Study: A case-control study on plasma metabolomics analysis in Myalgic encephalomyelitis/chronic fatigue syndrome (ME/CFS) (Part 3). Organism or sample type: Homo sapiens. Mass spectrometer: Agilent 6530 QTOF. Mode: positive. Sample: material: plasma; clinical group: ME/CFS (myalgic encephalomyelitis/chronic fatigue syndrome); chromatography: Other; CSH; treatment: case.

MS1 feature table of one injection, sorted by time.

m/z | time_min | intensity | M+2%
276.198 | 0.07 | 3.1e3 | -
139.122 | 0.10 | 3.0e3 | -
136.070 | 0.10 | 2.6e3 | -
212.188 | 0.12 | 3.3e3 | -
231.141 | 0.12 | 2.5e3 | -
123.083 | 0.13 | 2.6e3 | -
276.199 | 0.16 | 3.6e3 | -
196.135 | 0.16 | 2.6e3 | -
308.209 | 0.16 | 2.5e3 | -
214.088 | 0.17 | 4.1e3 | -
189.058 | 0.17 | 2.5e3 | -
200.075 | 0.18 | 5.6e3 | -
242.123 | 0.18 | 4.9e3 | -
283.263 | 0.18 | 3.8e3 | -
226.208 | 0.18 | 2.7e3 | -
140.074 | 0.19 | 3.0e3 | -
350.294 | 0.21 | 7.2e3 | -
748.036 | 0.21 | 2.7e3 | -
239.153 | 0.25 | 3.3e3 | -
162.117 | 0.26 | 3.4e3 | -
253.227 | 0.26 | 2.4e3 | -
283.263 | 0.28 | 4.3e3 | -
224.128 | 0.28 | 2.8e3 | -
130.101 | 0.29 | 3.4e3 | -
146.065 | 0.29 | 2.4e3 | -
350.298 | 0.30 | 8.3e3 | -
228.205 | 0.30 | 2.4e3 | -
239.148 | 0.31 | 4.3e3 | -
255.233 | 0.31 | 2.8e3 | -
138.906 | 0.31 | 2.3e3 | -
135.080 | 0.32 | 3.3e3 | -
270.022 | 0.32 | 2.9e3 | -
237.170 | 0.32 | 2.8e3 | -
217.109 | 0.33 | 2.6e3 | -
242.123 | 0.34 | 4.2e3 | -
241.219 | 0.34 | 3.8e3 | -
230.141 | 0.35 | 7.6e3 | -
212.194 | 0.35 | 3.2e3 | -
258.099 | 0.36 | 5.5e3 | -
162.115 | 0.36 | 2.6e3 | -
168.120 | 0.36 | 3.1e3 | -
565.944 | 0.37 | 2.4e3 | -
338.091 | 0.39 | 2.8e3 | -
214.089 | 0.41 | 4.0e3 | -
226.213 | 0.42 | 2.9e3 | -
258.103 | 0.43 | 5.9e3 | -
242.120 | 0.43 | 5.4e3 | -
262.131 | 0.43 | 4.0e3 | -
205.186 | 0.43 | 2.7e3 | -
140.072 | 0.43 | 2.5e3 | -
246.242 | 0.44 | 2.8e3 | -
308.208 | 0.44 | 2.4e3 | -
204.122 | 0.45 | 1.0e4 | -
150.110 | 0.45 | 9.6e3 | -
218.124 | 0.45 | 4.8e3 | -
139.122 | 0.45 | 3.4e3 | -
148.095 | 0.45 | 3.2e3 | -
261.131 | 0.46 | 8.3e3 | -
305.158 | 0.46 | 5.5e3 | -
564.360 | 0.46 | 4.3e3 | -
158.150 | 0.46 | 3.5e3 | -
561.945 | 0.46 | 2.9e3 | -
233.083 | 0.46 | 2.9e3 | -
608.388 | 0.46 | 2.9e3 | -
550.622 | 0.46 | 2.8e3 | -
164.123 | 0.46 | 9.9e3 | -
168.122 | 0.46 | 9.2e3 | -
256.177 | 0.46 | 8.3e3 | -
520.332 | 0.46 | 7.6e3 | -
564.354 | 0.46 | 4.3e3 | -
389.255 | 0.46 | 3.4e3 | -
219.205 | 0.46 | 2.3e3 | -
476.306 | 0.47 | 9.5e3 | -
247.147 | 0.47 | 7.3e3 | -
226.208 | 0.47 | 4.4e3 | -
189.116 | 0.47 | 3.1e3 | -
241.214 | 0.48 | 1.0e4 | -
165.112 | 0.48 | 8.5e3 | -
453.228 | 0.48 | 5.0e3 | -
146.153 | 0.48 | 3.7e3 | -
183.111 | 0.48 | 2.8e3 | -
177.113 | 0.48 | 2.6e3 | -
253.235 | 0.49 | 6.2e3 | -
191.126 | 0.50 | 5.1e3 | -
144.173 | 0.50 | 5.0e3 | -
213.113 | 0.50 | 3.7e3 | -
255.230 | 0.51 | 5.5e3 | -
214.091 | 0.51 | 4.3e3 | -
259.150 | 0.51 | 3.6e3 | -
184.165 | 0.51 | 2.8e3 | -
276.192 | 0.51 | 3.2e3 | -
327.188 | 0.51 | 2.6e3 | -
347.179 | 0.52 | 8.7e3 | -
200.161 | 0.52 | 5.3e3 | -
221.138 | 0.52 | 3.6e3 | -
185.127 | 0.52 | 2.4e3 | -
222.120 | 0.53 | 2.4e3 | -
235.155 | 0.54 | 8.5e3 | -
272.163 | 0.54 | 7.9e3 | -
306.192 | 0.54 | 4.7e3 | -
328.041 | 0.54 | 3.8e3 | -
391.205 | 0.55 | 9.9e3 | -
229.140 | 0.55 | 9.7e3 | -
131.106 | 0.55 | 9.3e3 | -
331.289 | 0.55 | 4.1e3 | -
359.251 | 0.55 | 2.8e3 | -
214.181 | 0.56 | 6.3e3 | -
293.196 | 0.57 | 3.4e3 | -
228.105 | 0.57 | 3.0e3 | -
241.217 | 0.58 | 2.9e3 | -
205.087 | 0.59 | 1.1e4 | -
301.149 | 0.59 | 7.1e3 | -
246.240 | 0.59 | 3.4e3 | -
270.022 | 0.59 | 2.6e3 | -
251.182 | 0.59 | 2.5e3 | -
375.140 | 0.60 | 7.6e3 | -
125.986 | 0.60 | 5.8e3 | -
350.254 | 0.60 | 5.5e3 | -
348.125 | 0.60 | 5.3e3 | -
239.149 | 0.60 | 4.0e3 | -
418.207 | 0.60 | 4.0e3 | -
296.233 | 0.60 | 3.3e3 | -
391.280 | 0.60 | 3.3e3 | -
367.263 | 0.60 | 3.1e3 | -
331.104 | 0.60 | 2.9e3 | -
250.179 | 0.60 | 5.6e3 | -
162.113 | 0.60 | 2.5e3 | -
253.229 | 0.60 | 2.3e3 | -
280.163 | 0.61 | 4.8e3 | -
135.082 | 0.61 | 4.4e3 | -
561.952 | 0.61 | 2.9e3 | -
380.279 | 0.61 | 2.5e3 | -
196.133 | 0.62 | 2.7e3 | -
162.119 | 0.63 | 3.6e3 | -
308.201 | 0.63 | 2.3e3 | -
300.145 | 0.64 | 1.1e4 | -
323.199 | 0.65 | 5.5e3 | -
522.880 | 0.65 | 3.2e3 | -
237.173 | 0.65 | 2.8e3 | -
288.218 | 0.65 | 2.7e3 | -
239.152 | 0.65 | 3.7e3 | -
283.182 | 0.65 | 2.8e3 | -
241.216 | 0.66 | 2.9e3 | -
342.263 | 0.68 | 7.4e3 | -
138.127 | 0.69 | 4.4e3 | -
214.088 | 0.69 | 4.2e3 | -
167.012 | 0.69 | 3.6e3 | -
276.198 | 0.69 | 3.4e3 | -
228.105 | 0.69 | 3.2e3 | -
281.244 | 0.69 | 2.8e3 | -
226.206 | 0.70 | 5.0e3 | -
340.248 | 0.70 | 4.4e3 | -
352.254 | 0.70 | 2.3e3 | -
286.147 | 0.70 | 5.8e3 | -
302.143 | 0.70 | 2.5e3 | -
547.922 | 0.72 | 2.5e3 | -
205.188 | 0.73 | 2.3e3 | -
206.091 | 0.73 | 2.3e3 | -
272.260 | 0.74 | 1.0e4 | -
212.193 | 0.74 | 3.3e3 | -
249.206 | 0.75 | 4.8e3 | -
135.085 | 0.75 | 3.8e3 | -
125.090 | 0.75 | 6.9e3 | -
368.276 | 0.75 | 6.1e3 | -
120.092 | 0.75 | 2.8e3 | -
222.116 | 0.75 | 2.6e3 | -
228.110 | 0.77 | 3.2e3 | -
189.107 | 0.77 | 3.0e3 | -
163.097 | 0.77 | 2.7e3 | -
363.260 | 0.78 | 7.1e3 | -
344.279 | 0.79 | 1.1e4 | -
420.273 | 0.79 | 4.9e3 | -
380.275 | 0.80 | 2.3e3 | -
522.879 | 0.80 | 2.8e3 | -
126.086 | 0.80 | 2.3e3 | -
135.082 | 0.82 | 4.9e3 | -
663.447 | 0.82 | 2.8e3 | -
546.917 | 0.82 | 2.5e3 | -
338.092 | 0.83 | 2.7e3 | -
323.196 | 0.84 | 5.7e3 | -
255.231 | 0.84 | 4.4e3 | -
391.286 | 0.84 | 2.4e3 | -
337.333 | 0.85 | 3.2e3 | -
272.258 | 0.86 | 1.0e4 | -
144.113 | 0.86 | 3.0e3 | -
348.311 | 0.86 | 2.3e3 | -
250.987 | 0.87 | 6.3e3 | -
191.178 | 0.87 | 3.0e3 | -
189.061 | 0.87 | 2.5e3 | -
230.140 | 0.88 | 8.4e3 | -
273.258 | 0.88 | 2.5e3 | -
426.194 | 0.88 | 2.5e3 | -
226.211 | 0.89 | 3.7e3 | -
332.271 | 0.90 | 4.2e3 | -
162.119 | 0.90 | 3.6e3 | -
125.091 | 0.90 | 6.8e3 | -
258.103 | 0.90 | 4.6e3 | -
274.034 | 0.92 | 3.5e3 | -
371.322 | 0.94 | 6.0e3 | -
135.081 | 0.94 | 3.4e3 | -
